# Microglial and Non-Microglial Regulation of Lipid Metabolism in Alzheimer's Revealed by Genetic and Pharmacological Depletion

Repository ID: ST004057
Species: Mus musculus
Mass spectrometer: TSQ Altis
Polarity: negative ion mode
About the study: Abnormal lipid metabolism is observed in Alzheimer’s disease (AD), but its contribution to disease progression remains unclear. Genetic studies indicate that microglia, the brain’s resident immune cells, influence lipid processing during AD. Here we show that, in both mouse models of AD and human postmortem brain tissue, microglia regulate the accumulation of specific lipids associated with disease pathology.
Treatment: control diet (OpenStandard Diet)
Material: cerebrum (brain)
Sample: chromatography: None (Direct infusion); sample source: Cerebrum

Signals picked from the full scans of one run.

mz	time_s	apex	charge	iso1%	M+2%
663.1	51	4.9e4	-	-	-
649.3	51	4.4e4	-	-	-
676.9	51	4.3e4	-	-	-
878.2	51	3.3e4	-	-	-
799.6	51	2.7e4	-	-	-
956.7	51	2.5e4	-	-	-
683.4	51	5.5e4	-	-	-
690.0	51	4.5e4	-	-	-
859.0	51	3.9e4	-	-	-
964.1	51	3.7e4	-	-	-
937.0	51	3.0e4	1	64	-
893.3	51	2.8e4	1	89	-
998.5	51	2.6e4	1	45	-
620.9	52	6.5e4	-	-	-
793.5	52	6.4e4	-	-	-
993.9	52	3.4e4	-	-	-
985.4	52	3.2e4	-	-	-
978.8	52	2.2e4	-	-	-
773.4	53	6.1e4	-	-	-
736.1	53	5.0e4	-	-	-
654.6	53	3.8e4	-	-	-
678.9	54	5.0e4	-	-	-
866.3	54	4.7e4	-	-	-
925.0	54	3.9e4	-	-	-
921.4	54	2.9e4	-	-	-
955.6	54	2.5e4	-	-	-
663.6	55	3.6e4	-	-	-
749.2	55	7.0e4	-	-	-
989.0	55	4.1e4	-	-	-
854.5	55	3.4e4	-	-	-
649.7	55	3.3e4	-	-	-
914.1	55	3.2e4	-	-	-
671.3	55	2.9e4	-	-	-
743.1	56	4.1e4	-	-	-
951.1	56	2.8e4	-	-	-
929.6	57	4.0e4	-	-	-
